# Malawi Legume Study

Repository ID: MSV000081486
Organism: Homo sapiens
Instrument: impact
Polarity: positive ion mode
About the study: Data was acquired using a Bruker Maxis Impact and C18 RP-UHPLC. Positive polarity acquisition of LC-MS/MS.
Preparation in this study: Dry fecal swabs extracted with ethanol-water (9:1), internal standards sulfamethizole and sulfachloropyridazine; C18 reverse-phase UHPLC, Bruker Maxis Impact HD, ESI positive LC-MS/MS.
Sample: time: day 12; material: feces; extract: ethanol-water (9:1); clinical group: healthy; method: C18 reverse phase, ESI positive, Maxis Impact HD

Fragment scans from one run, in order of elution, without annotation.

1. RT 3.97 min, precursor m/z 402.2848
ProductMz, Int.
402.282, 10000
373.204, 581
366.903, 561
358.102, 601
354.008, 782
348.105, 521
345.117, 581
343.209, 842
339.930, 581
317.160, 601
262.060, 902
247.039, 681
245.066, 561
189.157, 621
181.166, 1102
171.024, 521
163.150, 801
155.140, 481
147.080, 521
145.053, 641
138.136, 681
137.131, 641
133.970, 541
124.955, 561
124.030, 822
121.099, 1162
97.031, 481
96.095, 581

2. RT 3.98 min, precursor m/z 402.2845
ProductMz, Int.
402.284, 10000
371.091, 649
367.890, 627
363.247, 1025
339.944, 858
302.129, 565
291.074, 627
284.240, 565
255.138, 523
231.026, 523
218.043, 502
210.193, 544
199.166, 544
184.014, 690
181.158, 900
173.119, 523
163.115, 586
162.113, 941
159.113, 523
156.146, 627
155.141, 1213
149.974, 523
146.058, 607
144.993, 816
144.067, 523
143.105, 565
134.958, 711
116.968, 565

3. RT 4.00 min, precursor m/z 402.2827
ProductMz, Int.
402.281, 10000
400.264, 1127
391.155, 681
359.009, 845
349.194, 798
347.147, 751
347.073, 869
347.004, 892
336.006, 845
332.796, 704
329.059, 869
327.789, 892
315.030, 751
307.198, 775
287.057, 587
226.127, 657
213.088, 634
199.163, 1151
189.159, 610
181.160, 2019
176.022, 798
165.061, 728
164.154, 681
163.149, 1409
155.141, 657
138.135, 986
135.107, 798
121.107, 963

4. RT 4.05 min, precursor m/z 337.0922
ProductMz, Int.
331.201, 5383
304.077, 9485
298.986, 5899
294.105, 7436
275.062, 10000
243.009, 6920
236.962, 5129
219.056, 5899
209.989, 4871
206.877, 5899
196.954, 8718
191.062, 4871
178.982, 5129
144.085, 6153
130.886, 5899
81.073, 6920

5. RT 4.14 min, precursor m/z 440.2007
ProductMz, Int.
430.898, 714
422.154, 961
421.259, 566
390.899, 764
383.287, 936
380.916, 616
357.859, 788
356.002, 616
355.674, 591
352.067, 591
332.998, 764
325.102, 813
312.239, 616
309.078, 1527
308.064, 2266
297.125, 616
265.147, 764
221.973, 591
221.031, 911
218.056, 566
208.195, 616
178.057, 1871
177.053, 10000
153.129, 690
149.059, 591
145.028, 3818
131.060, 591
127.016, 517

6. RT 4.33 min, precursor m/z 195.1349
ProductMz, Int.
193.096, 7444
182.918, 8935
181.020, 5746
180.003, 7659
178.015, 4681
175.980, 7444
172.949, 3616
167.138, 5530
167.020, 4041
149.016, 3830
136.113, 3830
135.042, 10000
131.004, 4041
84.961, 4254

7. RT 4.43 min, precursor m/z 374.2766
ProductMz, Int.
374.278, 2715
372.239, 833
361.023, 1183
356.274, 995
355.260, 10000
348.169, 914
348.007, 914
339.099, 1022
338.256, 1613
337.250, 1451
319.690, 806
319.243, 860
281.190, 941
280.874, 806
273.183, 1049
269.097, 1854
223.150, 1210
199.148, 887
189.132, 833
187.134, 860
179.102, 860
163.162, 1317
161.129, 2178
157.099, 806
137.082, 995
134.107, 833
131.951, 1129
129.068, 1156

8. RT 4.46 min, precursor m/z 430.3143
ProductMz, Int.
430.314, 10000
428.309, 938
423.017, 755
408.978, 781
375.999, 729
369.076, 651
358.139, 703
354.266, 755
353.222, 703
341.271, 755
256.215, 938
250.110, 651
238.039, 781
232.896, 1198
224.065, 833
213.166, 651
209.163, 911
188.039, 833
177.055, 1016
157.145, 859
149.134, 781
144.994, 859
135.115, 1381
123.115, 807
121.102, 703
109.099, 755
107.081, 833
93.073, 625

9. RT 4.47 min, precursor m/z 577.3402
ProductMz, Int.
577.335, 10000
575.512, 881
575.359, 1033
575.275, 760
558.657, 851
553.262, 1064
546.356, 760
542.014, 1338
539.119, 729
509.259, 1155
504.994, 729
475.022, 760
470.299, 1489
466.272, 1094
443.148, 790
431.266, 1398
430.120, 1185
419.054, 973
417.172, 881
414.144, 851
349.407, 1125
335.157, 1033
297.186, 699
240.148, 881
237.951, 1216
215.084, 821
164.913, 1003
140.067, 760

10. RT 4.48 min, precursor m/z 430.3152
ProductMz, Int.
430.313, 10000
428.300, 716
428.266, 601
415.311, 693
395.938, 716
395.110, 577
388.891, 786
368.841, 577
349.071, 670
346.244, 993
343.148, 577
337.201, 739
310.234, 623
304.176, 577
299.132, 762
253.223, 993
253.195, 577
210.194, 762
194.083, 762
191.175, 1385
173.133, 693
163.152, 577
155.142, 670
125.065, 554
122.104, 554
113.021, 554
111.117, 601
107.082, 554

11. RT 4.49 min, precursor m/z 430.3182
ProductMz, Int.
430.314, 10000
425.748, 647
414.192, 522
411.285, 1023
407.172, 668
384.981, 751
366.922, 647
361.392, 647
354.227, 564
353.233, 835
349.080, 564
346.202, 731
345.186, 522
342.118, 564
286.969, 731
270.222, 522
269.112, 564
257.006, 543
247.902, 626
224.912, 584
213.156, 564
211.924, 522
145.101, 605
144.992, 605
138.027, 751
109.103, 668
107.086, 960
81.073, 877

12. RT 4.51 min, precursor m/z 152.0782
ProductMz, Int.
138.068, 4626
138.047, 3730
129.055, 5073
120.056, 10000
114.041, 5522
110.037, 2837
108.037, 8208
100.043, 3879
97.993, 5522
90.907, 3879

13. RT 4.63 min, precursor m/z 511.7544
ProductMz, Int.
511.757, 724
502.204, 432
501.755, 502
501.260, 1799
500.752, 5972
500.245, 10000
493.260, 479
491.742, 549
491.241, 584
481.088, 1285
429.102, 432
377.052, 432
335.026, 584
319.042, 432
293.021, 970
279.041, 736
255.209, 467
237.024, 701
217.112, 421
207.037, 596
203.177, 596
203.029, 444
175.144, 631
171.125, 432
162.141, 421
157.103, 467
145.102, 432
83.088, 502

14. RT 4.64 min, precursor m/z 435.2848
ProductMz, Int.
435.287, 10000
424.247, 431
419.298, 458
418.227, 526
417.284, 768
413.149, 364
399.316, 364
375.220, 458
367.723, 458
360.139, 350
354.092, 431
346.113, 472
334.789, 391
308.899, 350
249.029, 364
239.199, 404
235.186, 391
177.165, 364
165.089, 445
139.111, 418
139.051, 5298
122.032, 431
121.102, 1038
121.041, 1469
111.088, 445
97.069, 404
93.078, 445
85.031, 391

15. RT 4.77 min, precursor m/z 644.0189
ProductMz, Int.
641.442, 7855
630.388, 7617
613.920, 8570
608.305, 8332
604.910, 7378
597.283, 6192
590.254, 9523
574.338, 6430
567.121, 7617
537.288, 8093
526.207, 6430
515.450, 6907
485.830, 6430
480.051, 9047
473.215, 5953
471.296, 6907
465.538, 7855
436.812, 5953
434.456, 8332
384.226, 6192
328.378, 7617
286.903, 7145
281.893, 6430
270.032, 6192
266.082, 8093
237.104, 6192
217.026, 6668
207.097, 10000

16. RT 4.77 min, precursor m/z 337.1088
ProductMz, Int.
337.104, 10000
331.691, 370
314.058, 895
313.203, 389
312.900, 467
310.976, 603
294.961, 623
293.128, 662
288.164, 603
284.881, 467
280.094, 467
268.103, 603
254.085, 467
250.107, 350
249.131, 370
245.023, 389
228.998, 350
221.086, 409
216.932, 447
213.966, 545
195.910, 350
194.858, 447
177.008, 350
151.077, 720
147.113, 447
123.091, 642
121.102, 389
117.988, 428

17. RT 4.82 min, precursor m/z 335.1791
ProductMz, Int.
333.198, 6514
331.215, 10000
326.679, 4395
324.886, 3181
321.917, 6060
316.177, 4849
313.219, 3181
307.118, 2878
299.121, 3635
299.026, 3635
297.101, 3333
297.005, 4395
285.939, 3484
268.997, 3635
263.973, 3635
263.132, 3333
252.906, 2727
251.896, 5151
250.050, 2576
225.183, 5151
225.073, 4697
224.179, 3030
200.046, 3789
192.112, 4697
186.974, 2727
165.087, 2878
140.049, 7881
136.920, 2878

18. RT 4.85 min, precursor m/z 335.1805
ProductMz, Int.
333.206, 4706
323.872, 6471
321.898, 10000
313.135, 7355
308.898, 5000
308.065, 9412
299.684, 8532
294.187, 9120
291.117, 10000
277.115, 9412
269.012, 7059
265.967, 6179
261.045, 6179
259.859, 5882
241.180, 5591
209.107, 5294
205.869, 5294
202.954, 9708
202.172, 5882
197.010, 7647
191.943, 7944
176.981, 6767
151.830, 7355
132.882, 5591
74.933, 5591

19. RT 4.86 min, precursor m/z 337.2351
ProductMz, Int.
337.232, 10000
335.219, 698
330.922, 764
329.661, 1395
325.056, 831
321.862, 731
316.919, 864
307.175, 897
306.890, 665
300.116, 665
299.026, 964
297.111, 698
295.878, 897
295.174, 665
294.027, 731
288.076, 1661
279.111, 1063
271.188, 864
266.098, 764
251.121, 864
245.182, 897
243.115, 731
238.000, 864
218.112, 731
199.027, 698
190.875, 1063
174.959, 1329
164.073, 997

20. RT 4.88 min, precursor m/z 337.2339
ProductMz, Int.
337.232, 10000
335.225, 1636
331.211, 1210
331.163, 676
328.281, 1103
327.346, 818
320.671, 676
320.174, 890
313.187, 676
308.097, 1281
302.162, 1103
298.950, 1139
294.897, 1245
289.897, 961
270.989, 818
267.017, 712
255.101, 961
252.948, 854
251.895, 854
223.006, 605
220.916, 890
218.051, 818
197.049, 712
189.005, 783
176.939, 712
159.971, 961
147.103, 712
120.023, 1245

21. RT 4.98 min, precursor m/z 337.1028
ProductMz, Int.
337.102, 10000
335.303, 564
334.284, 503
332.894, 488
332.188, 381
331.211, 518
327.120, 488
323.257, 427
320.166, 457
317.676, 533
314.200, 366
310.904, 381
310.089, 442
308.942, 381
300.926, 442
293.994, 518
286.919, 427
279.135, 457
260.943, 366
247.086, 381
245.067, 412
221.036, 442
216.948, 488
213.993, 503
162.988, 442
146.996, 518
109.087, 381
96.999, 503

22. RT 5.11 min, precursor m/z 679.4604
ProductMz, Int.
679.466, 10000
677.450, 537
677.405, 684
676.016, 456
669.646, 456
665.638, 586
659.708, 505
654.101, 928
643.950, 537
640.263, 489
630.985, 603
630.514, 440
627.096, 440
600.746, 570
596.339, 603
560.184, 440
501.991, 635
431.866, 505
370.024, 489
353.238, 521
261.217, 521
194.958, 456
184.077, 472
163.111, 440
140.059, 489
137.131, 505
122.980, 489
117.979, 505

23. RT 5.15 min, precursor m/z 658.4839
ProductMz, Int.
614.995, 765
603.286, 765
596.816, 734
576.118, 734
575.940, 856
521.157, 795
501.134, 917
483.347, 948
433.252, 765
407.293, 1132
401.168, 978
349.263, 1406
347.046, 1101
342.082, 1009
325.005, 978
322.162, 795
291.221, 1376
268.911, 703
245.194, 765
233.174, 2998
232.854, 795
206.926, 856
177.107, 1071
175.132, 10000
172.942, 765
124.083, 1040
117.092, 5840
101.092, 765

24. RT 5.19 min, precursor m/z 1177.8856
ProductMz, Int.
787.604, 354
786.598, 1305
785.593, 2793
376.291, 246
375.289, 1082
359.283, 363
358.281, 2412
357.278, 10000
339.268, 352
275.200, 286
195.137, 209

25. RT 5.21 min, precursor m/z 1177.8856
ProductMz, Int.
787.590, 405
786.600, 1713
786.497, 305
785.598, 3364
767.622, 263
767.576, 257
749.571, 320
563.083, 221
393.300, 215
376.299, 373
375.285, 888
359.287, 683
358.282, 2974
357.277, 10000
339.264, 499
247.161, 300
243.209, 221
221.156, 300
215.180, 620
203.178, 263
189.161, 210

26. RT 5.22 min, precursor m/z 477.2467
ProductMz, Int.
477.251, 1100
467.271, 2300
467.228, 840
460.383, 560
451.262, 1320
451.165, 680
450.256, 1720
449.253, 10000
436.258, 560
433.250, 880
432.251, 1340
431.247, 3440
430.430, 580
416.485, 580
413.247, 1360
407.269, 540
397.232, 520
397.202, 840
387.215, 720
387.152, 700
381.158, 520
357.277, 740
337.066, 660
319.178, 520
277.150, 700
233.148, 560
217.039, 480
184.056, 480

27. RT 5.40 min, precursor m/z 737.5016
ProductMz, Int.
737.498, 10000
734.576, 565
718.885, 531
713.900, 445
688.093, 462
680.521, 445
655.532, 616
651.134, 445
603.901, 479
578.667, 514
578.104, 462
567.556, 616
564.646, 428
518.852, 736
477.939, 719
452.213, 428
414.384, 651
401.419, 445
391.220, 514
328.869, 805
299.131, 462
252.883, 531
215.074, 445
215.046, 651
184.070, 565
145.009, 616
127.034, 479
101.097, 428

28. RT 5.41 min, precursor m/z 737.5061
ProductMz, Int.
737.507, 10000
735.609, 184
735.558, 235
734.577, 169
734.084, 206
723.178, 169
717.601, 191
714.768, 228
693.512, 184
674.998, 184
674.542, 331
659.705, 184
658.050, 286
639.353, 242
626.046, 294
620.687, 184
595.716, 206
569.825, 250
483.739, 169
475.909, 228
449.314, 220
381.688, 191
293.004, 169
292.077, 206
190.010, 198
184.073, 514
141.102, 213
114.026, 162

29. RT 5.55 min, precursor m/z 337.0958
ProductMz, Int.
333.257, 5419
329.160, 5835
321.233, 4585
318.275, 4585
317.160, 4794
312.948, 5835
308.107, 5625
297.181, 8125
292.903, 4585
283.917, 5210
277.980, 4375
264.109, 5000
257.033, 5000
251.016, 5210
224.937, 5000
222.002, 10000
217.839, 6460
195.026, 5210
178.989, 6250
177.105, 5000
148.898, 6044
144.993, 5210
139.991, 3542
84.086, 5835

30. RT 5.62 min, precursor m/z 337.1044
ProductMz, Int.
337.105, 10000
335.307, 503
335.268, 1069
331.231, 912
321.002, 881
315.203, 881
313.000, 535
311.952, 1100
308.893, 692
308.836, 1038
304.102, 1069
278.880, 755
274.987, 692
261.104, 692
251.954, 629
229.098, 660
215.032, 755
211.110, 535
192.979, 535
181.012, 629
176.094, 598
173.079, 598
163.137, 881
154.938, 629
143.003, 944
133.032, 975
125.012, 944

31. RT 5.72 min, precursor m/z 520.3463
ProductMz, Int.
520.341, 7549
505.328, 842
504.348, 520
503.222, 693
500.018, 619
498.958, 520
480.985, 866
451.110, 495
431.915, 643
429.704, 817
410.976, 767
401.016, 594
376.214, 520
364.189, 792
263.992, 693
260.897, 520
258.107, 842
257.065, 495
228.088, 470
187.077, 470
185.073, 1980
184.147, 619
184.073, 10000
154.943, 495
148.065, 643
125.000, 1411
95.078, 643
84.014, 569

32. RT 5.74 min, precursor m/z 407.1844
ProductMz, Int.
407.182, 10000
405.302, 1339
386.143, 779
380.098, 1090
379.063, 779
372.996, 1028
372.012, 966
371.329, 872
367.005, 748
364.208, 779
364.163, 934
362.121, 872
361.880, 872
344.194, 654
339.251, 966
339.112, 685
338.204, 1277
320.861, 717
301.152, 1059
298.082, 654
288.073, 717
222.100, 779
206.988, 1184
197.056, 810
184.070, 748
145.099, 841
121.092, 717
104.108, 841

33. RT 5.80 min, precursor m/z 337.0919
ProductMz, Int.
335.203, 8114
335.053, 3774
321.297, 3774
320.294, 3963
314.895, 5095
313.115, 3585
291.225, 4716
291.088, 3963
281.196, 3020
272.132, 5473
271.139, 10000
262.892, 3774
252.950, 3396
249.179, 4527
244.174, 4152
242.108, 6791
241.073, 3774
221.156, 8114
209.081, 4716
181.120, 3206
130.088, 3206
123.122, 5095

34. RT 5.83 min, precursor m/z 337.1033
ProductMz, Int.
337.103, 10000
331.942, 534
331.204, 1068
329.223, 388
329.119, 704
324.249, 704
311.139, 558
294.873, 631
268.074, 825
266.933, 388
249.149, 413
242.940, 437
238.988, 486
232.992, 461
228.972, 558
226.936, 510
224.014, 510
214.959, 753
210.897, 486
187.001, 437
184.072, 534
174.945, 510
167.040, 704
137.097, 850
136.930, 1407
134.028, 607
130.893, 510
83.085, 607

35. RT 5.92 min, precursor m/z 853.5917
ProductMz, Int.
853.596, 10000
851.299, 799
850.681, 533
811.104, 872
793.758, 533
763.273, 533
720.320, 629
662.472, 581
554.215, 678
547.300, 533
542.319, 896
529.142, 726
505.370, 605
464.767, 944
458.871, 533
326.303, 605
294.027, 654
288.976, 629
251.178, 557
231.085, 969
222.871, 920
214.159, 654
185.073, 629
184.075, 823
160.097, 605
142.028, 629
135.116, 557
83.980, 533

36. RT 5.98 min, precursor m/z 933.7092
ProductMz, Int.
638.465, 246
637.467, 760
636.457, 3201
635.459, 10000
635.264, 216
632.432, 216
631.421, 359
378.229, 201
374.232, 204
373.226, 1056
369.200, 325
357.222, 265
356.217, 2130
355.215, 9805
343.219, 397
338.208, 1169
337.205, 4526
320.195, 246
319.193, 647
261.099, 991
243.089, 651

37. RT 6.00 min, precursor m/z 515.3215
ProductMz, Int.
515.319, 10000
513.316, 1361
513.282, 726
512.311, 907
494.664, 612
491.098, 748
487.783, 635
461.563, 567
458.952, 635
450.767, 590
415.027, 544
364.654, 567
363.047, 635
356.848, 862
314.275, 567
307.191, 612
294.057, 567
255.114, 793
242.103, 522
240.082, 839
232.934, 567
204.904, 567
185.077, 1497
184.069, 839
178.107, 726
145.062, 544
113.060, 544
104.110, 567

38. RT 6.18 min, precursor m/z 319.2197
ProductMz, Int.
319.224, 10000
299.240, 511
286.027, 284
277.152, 426
275.157, 312
269.069, 284
259.147, 270
246.944, 412
245.107, 341
237.183, 582
230.976, 256
214.918, 227
210.964, 312
177.032, 398
161.132, 426
121.062, 298
89.060, 369
79.056, 369

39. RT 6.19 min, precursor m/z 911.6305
ProductMz, Int.
911.627, 10000
907.698, 511
875.289, 511
875.124, 402
826.011, 456
821.893, 402
817.776, 620
759.031, 529
753.927, 420
751.001, 420
679.365, 402
656.410, 547
496.336, 475
425.176, 529
402.178, 547
386.767, 402
383.163, 438
370.112, 420
353.194, 949
341.056, 383
339.290, 456
317.061, 547
258.148, 566
184.075, 767
182.965, 584
173.018, 493
127.039, 566
104.111, 584

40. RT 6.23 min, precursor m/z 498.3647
ProductMz, Int.
496.340, 9980
478.326, 391
313.272, 562
258.110, 261
185.075, 503
184.072, 10000
125.000, 945
104.108, 3142
86.099, 720

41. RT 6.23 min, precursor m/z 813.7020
ProductMz, Int.
795.654, 751
783.026, 596
774.576, 622
773.955, 751
693.181, 674
673.277, 725
637.291, 777
552.534, 1658
539.098, 674
518.319, 1632
513.226, 803
491.044, 570
482.187, 699
436.181, 777
416.110, 596
366.137, 751
341.293, 699
290.951, 699
271.152, 855
204.904, 751
204.065, 570
201.099, 570
186.076, 648
185.072, 1088
184.071, 10000
127.143, 881
125.001, 725
123.120, 570

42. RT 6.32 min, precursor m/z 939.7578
ProductMz, Int.
641.497, 922
640.494, 3840
639.490, 10000
376.246, 498
375.241, 2206
358.234, 1030
357.231, 5073
345.238, 1479
340.224, 893
339.221, 4404
322.214, 225
321.210, 941

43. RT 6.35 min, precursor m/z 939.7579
ProductMz, Int.
641.496, 779
640.494, 3723
639.489, 10000
376.245, 399
375.242, 2057
359.232, 240
358.236, 889
357.231, 4333
345.237, 934
340.224, 693
339.220, 4373
321.210, 778

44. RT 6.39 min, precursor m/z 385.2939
ProductMz, Int.
385.292, 10000
383.308, 366
383.053, 488
370.998, 386
368.009, 488
364.254, 447
361.171, 325
359.234, 529
358.234, 651
357.232, 1179
343.223, 325
342.225, 529
340.909, 406
339.220, 1240
337.691, 712
336.974, 345
321.211, 671
303.188, 386
277.215, 386
255.170, 508
241.200, 406
190.952, 386
147.108, 325
141.071, 508
135.113, 508
81.073, 589

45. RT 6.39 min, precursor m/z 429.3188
ProductMz, Int.
429.319, 10000
427.359, 6733
426.363, 2522
407.052, 482
399.239, 482
376.246, 658
374.127, 899
372.162, 504
367.334, 614
358.240, 1930
358.201, 526
335.825, 504
317.171, 482
269.122, 526
265.251, 789
264.992, 461
241.189, 702
233.157, 614
226.950, 504
217.072, 548
190.962, 482
169.025, 680
167.147, 614
151.073, 461
141.090, 504
127.116, 548
85.034, 2632
82.951, 461

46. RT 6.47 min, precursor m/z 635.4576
ProductMz, Int.
635.459, 7998
486.333, 210
465.318, 234
378.236, 219
375.229, 307
374.229, 1451
373.226, 7358
357.225, 356
356.216, 2139
355.216, 10000
343.224, 292
338.211, 312
338.107, 390
337.211, 1875
337.103, 2163
335.213, 239
321.241, 205
219.131, 248
136.183, 210

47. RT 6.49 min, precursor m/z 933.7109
ProductMz, Int.
641.476, 372
637.467, 938
636.462, 3989
635.459, 10000
374.231, 744
373.226, 3750
356.219, 1057
355.216, 5088
344.226, 253
343.222, 3799
337.205, 1050

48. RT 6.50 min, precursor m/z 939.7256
ProductMz, Int.
643.481, 235
642.479, 1059
641.475, 2484
637.466, 407
636.461, 370
355.216, 228
345.228, 242
344.225, 1860
343.222, 10000

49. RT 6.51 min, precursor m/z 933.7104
ProductMz, Int.
641.478, 295
637.465, 888
636.462, 4082
635.458, 10000
374.228, 739
373.226, 3704
356.220, 860
355.216, 5137
343.222, 3264
338.210, 218
337.206, 1113

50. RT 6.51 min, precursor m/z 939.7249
ProductMz, Int.
643.485, 289
642.479, 1215
641.475, 3167
639.456, 235
638.467, 202
637.464, 630
636.460, 503
635.459, 252
355.215, 238
345.227, 260
344.225, 1990
343.222, 10000

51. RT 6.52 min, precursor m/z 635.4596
ProductMz, Int.
635.457, 10000
633.366, 264
374.227, 1010
374.177, 249
373.227, 4827
373.074, 176
372.228, 157
359.211, 161
357.221, 199
356.216, 1825
355.216, 7388
355.164, 256
343.221, 230
340.224, 218
338.213, 241
338.104, 298
337.206, 1167
337.103, 976
333.238, 164
321.237, 387
209.119, 168
